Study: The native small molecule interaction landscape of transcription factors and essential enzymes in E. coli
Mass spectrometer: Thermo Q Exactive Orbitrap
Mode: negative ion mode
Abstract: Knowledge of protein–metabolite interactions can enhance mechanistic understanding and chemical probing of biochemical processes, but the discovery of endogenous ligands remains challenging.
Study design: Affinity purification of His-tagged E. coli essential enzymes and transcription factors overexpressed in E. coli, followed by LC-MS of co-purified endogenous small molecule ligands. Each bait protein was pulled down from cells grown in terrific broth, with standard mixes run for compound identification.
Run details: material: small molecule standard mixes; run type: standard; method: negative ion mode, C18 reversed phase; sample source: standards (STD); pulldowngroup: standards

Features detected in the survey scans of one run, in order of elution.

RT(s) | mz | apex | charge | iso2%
22 | 198.914 | 3.0e5 | - | -
22 | 164.838 | 2.7e5 | - | -
22 | 186.914 | 2.0e5 | - | -
22 | 166.834 | 1.5e5 | - | -
23 | 160.841 | 1.6e6 | - | -
23 | 162.838 | 1.6e6 | - | -
23 | 197.807 | 1.2e6 | - | -
23 | 195.810 | 8.7e5 | - | -
23 | 164.926 | 7.1e5 | 1 | 34
23 | 257.819 | 6.3e5 | - | -
23 | 255.822 | 6.3e5 | - | -
23 | 219.845 | 6.0e5 | - | -
23 | 163.839 | 5.7e5 | - | -
23 | 165.836 | 5.4e5 | - | -
23 | 199.804 | 5.4e5 | - | -
23 | 164.835 | 4.9e5 | - | -
23 | 221.842 | 4.0e5 | - | -
23 | 254.949 | 3.6e5 | 1 | -
23 | 208.943 | 2.9e5 | - | -
23 | 162.841 | 2.4e5 | - | -
23 | 259.816 | 2.1e5 | - | -
23 | 244.920 | 2.1e5 | - | -
23 | 284.856 | 2.1e5 | - | -
23 | 328.873 | 2.1e5 | - | -
23 | 167.833 | 1.8e5 | - | -
23 | 154.897 | 1.7e5 | - | -
23 | 318.844 | 1.5e5 | - | -
23 | 161.841 | 1.4e5 | - | -
23 | 286.853 | 1.4e5 | - | -
23 | 156.894 | 1.3e5 | - | -
24 | 294.885 | 5.9e5 | 1 | 32
24 | 338.901 | 3.0e5 | 1 | 6
24 | 153.018 | 1.7e5 | 1 | -
24 | 266.890 | 1.5e5 | - | -
26 | 170.832 | 5.8e5 | 1 | 56
26 | 168.835 | 3.7e5 | - | -
26 | 424.843 | 2.1e5 | - | -
26 | 278.907 | 1.9e5 | 1 | 42
26 | 174.828 | 1.4e5 | - | -
27 | 276.919 | 8.6e5 | 1 | 65
27 | 406.876 | 3.3e5 | - | -
27 | 260.941 | 2.4e5 | - | -
27 | 390.899 | 1.8e5 | - | -
27 | 392.895 | 1.7e5 | - | -
27 | 262.937 | 1.4e5 | - | -
28 | 215.032 | 4.6e5 | - | -
29 | 181.071 | 1.7e7 | 1 | 1
29 | 387.114 | 1.6e7 | 1 | 3
29 | 343.124 | 1.6e7 | 1 | 3
29 | 341.108 | 5.3e6 | 1 | -
29 | 377.085 | 3.1e6 | 1 | 31
29 | 217.048 | 2.3e6 | - | -
29 | 427.076 | 2.1e6 | 1 | 4
29 | 379.101 | 1.5e6 | 1 | 30
29 | 394.981 | 1.4e6 | 1 | -
29 | 557.034 | 1.3e6 | 1 | -
29 | 473.082 | 1.2e6 | 1 | -
29 | 440.987 | 1.0e6 | 1 | -
29 | 389.129 | 8.6e5 | 1 | -
29 | 524.939 | 8.6e5 | 1 | -
29 | 219.045 | 7.6e5 | - | -
29 | 471.066 | 6.2e5 | - | -
29 | 379.004 | 5.8e5 | 1 | -
29 | 260.008 | 4.6e5 | - | -
29 | 555.018 | 4.5e5 | - | -
29 | 249.046 | 4.3e5 | - | -
29 | 686.992 | 3.4e5 | - | -
29 | 411.099 | 3.3e5 | 1 | -
29 | 515.161 | 3.3e5 | - | -
29 | 508.961 | 3.0e5 | 1 | -
29 | 541.056 | 2.8e5 | - | -
29 | 265.024 | 2.8e5 | - | -
29 | 272.924 | 2.7e5 | - | -
29 | 311.029 | 2.6e5 | - | -
29 | 355.124 | 2.4e5 | - | -
29 | 517.177 | 2.4e5 | - | -
29 | 601.024 | 2.3e5 | - | -
29 | 179.055 | 2.2e5 | - | -
29 | 227.076 | 2.1e5 | - | -
29 | 389.966 | 2.0e5 | - | -
29 | 654.897 | 1.8e5 | - | -
29 | 375.069 | 1.7e5 | - | -
29 | 539.040 | 1.6e5 | - | -
29 | 326.934 | 1.6e5 | - | -
29 | 517.071 | 1.6e5 | - | -
29 | 504.913 | 1.4e5 | - | -
29 | 188.971 | 1.4e5 | - | -
29 | 425.061 | 1.4e5 | - | -
29 | 456.892 | 1.3e5 | - | -
29 | 332.998 | 1.3e5 | - | -
29 | 392.966 | 1.3e5 | - | -
29 | 570.945 | 1.3e5 | - | -
29 | 462.956 | 1.2e5 | - | -
30 | 174.955 | 1.2e7 | 1 | 1
30 | 173.044 | 1.7e6 | 1 | -
30 | 303.003 | 1.2e6 | 1 | -
30 | 432.960 | 6.4e5 | 1 | -
30 | 209.066 | 4.8e5 | - | -
30 | 339.093 | 4.0e5 | 1 | -
30 | 178.948 | 2.8e5 | - | -
30 | 251.035 | 2.8e5 | - | -
30 | 232.013 | 2.1e5 | - | -
30 | 562.918 | 1.7e5 | - | -
30 | 402.881 | 1.5e5 | - | -
30 | 361.971 | 1.5e5 | - | -
30 | 352.856 | 1.4e5 | - | -
30 | 223.040 | 1.2e5 | - | -
31 | 304.913 | 1.3e7 | 1 | 2
31 | 156.065 | 5.2e6 | 1 | -
31 | 434.871 | 4.2e6 | 1 | 2
31 | 286.024 | 3.4e6 | 1 | -
31 | 418.894 | 1.9e6 | 1 | 15
31 | 415.982 | 1.8e6 | 1 | 4
31 | 564.829 | 1.2e6 | 1 | -
31 | 158.977 | 9.0e5 | - | -
31 | 308.906 | 5.7e5 | 1 | -
31 | 545.939 | 5.5e5 | 1 | -
31 | 400.004 | 4.9e5 | 1 | -
31 | 548.851 | 4.3e5 | 1 | 14
31 | 270.046 | 3.8e5 | - | -
31 | 408.873 | 3.7e5 | - | -
31 | 694.787 | 3.4e5 | 1 | -
31 | 279.030 | 3.2e5 | - | -
31 | 438.864 | 2.8e5 | - | -
31 | 484.853 | 2.6e5 | - | -
31 | 402.916 | 2.6e5 | 1 | 27
31 | 529.962 | 2.4e5 | - | -
31 | 568.804 | 2.4e5 | - | -
31 | 538.829 | 2.3e5 | - | -
31 | 323.884 | 2.2e5 | - | -
31 | 675.897 | 2.1e5 | - | -
31 | 318.040 | 2.0e5 | - | -
31 | 520.856 | 2.0e5 | 1 | 59
31 | 668.788 | 1.9e5 | - | -
31 | 453.841 | 1.6e5 | - | -
31 | 536.833 | 1.5e5 | - | -
31 | 233.024 | 1.3e5 | - | -
31 | 452.844 | 1.3e5 | - | -
31 | 431.954 | 1.2e5 | - | -
32 | 288.936 | 3.7e6 | 1 | 15
32 | 450.843 | 4.6e5 | - | -
32 | 438.848 | 4.2e5 | 1 | -
32 | 272.959 | 3.9e5 | 1 | -
32 | 262.051 | 2.7e5 | - | -
32 | 552.806 | 1.5e5 | - | -
32 | 552.828 | 1.4e5 | - | -
32 | 636.780 | 1.4e5 | - | -
32 | 824.744 | 1.3e5 | - | -
32 | 678.809 | 1.3e5 | - | -
33 | 246.029 | 5.1e5 | - | -
33 | 290.046 | 4.5e5 | 1 | -
33 | 190.927 | 3.5e5 | - | -
33 | 375.987 | 3.3e5 | - | -
34 | 173.092 | 2.2e7 | 1 | 1
34 | 303.050 | 7.6e6 | 1 | 2
34 | 215.114 | 5.8e6 | 1 | -
34 | 433.008 | 3.7e6 | 1 | -
34 | 431.145 | 2.1e6 | - | -
34 | 257.045 | 1.8e6 | 1 | -
34 | 562.966 | 1.3e6 | 1 | -
34 | 215.061 | 1.1e6 | 1 | -
34 | 417.031 | 1.0e6 | 1 | -
34 | 561.103 | 9.9e5 | - | -
34 | 155.081 | 9.5e5 | - | -
34 | 150.982 | 8.7e5 | - | -
34 | 287.073 | 7.8e5 | 1 | 15
34 | 473.167 | 6.4e5 | - | -
34 | 475.030 | 6.1e5 | 1 | -
34 | 546.988 | 5.9e5 | 1 | -
34 | 692.924 | 5.0e5 | - | -
34 | 279.077 | 5.0e5 | - | -
34 | 233.071 | 4.7e5 | - | -
34 | 261.067 | 4.5e5 | - | -
34 | 691.061 | 4.5e5 | - | -
34 | 319.023 | 3.9e5 | - | -
34 | 448.980 | 3.1e5 | - | -
34 | 152.977 | 3.0e5 | - | -
34 | 241.067 | 2.7e5 | - | -
34 | 414.119 | 2.6e5 | 1 | -
34 | 381.040 | 2.6e5 | - | -
34 | 676.946 | 2.4e5 | - | -
34 | 273.017 | 2.3e5 | - | -
34 | 307.072 | 2.3e5 | - | -
34 | 409.035 | 2.2e5 | - | -
34 | 387.003 | 2.1e5 | - | -
34 | 544.076 | 2.0e5 | - | -
34 | 578.938 | 1.9e5 | - | -
34 | 243.056 | 1.8e5 | - | -
34 | 307.043 | 1.8e5 | - | -
34 | 211.987 | 1.8e5 | - | -
34 | 293.022 | 1.6e5 | - | -
34 | 822.881 | 1.5e5 | - | -
34 | 371.038 | 1.5e5 | - | -
34 | 174.089 | 1.5e5 | - | -
34 | 612.948 | 1.4e5 | - | -
34 | 274.998 | 1.4e5 | - | -
34 | 407.010 | 1.4e5 | - | -
34 | 357.054 | 1.4e5 | - | -
34 | 241.080 | 1.3e5 | - | -
34 | 183.969 | 1.3e5 | - | -
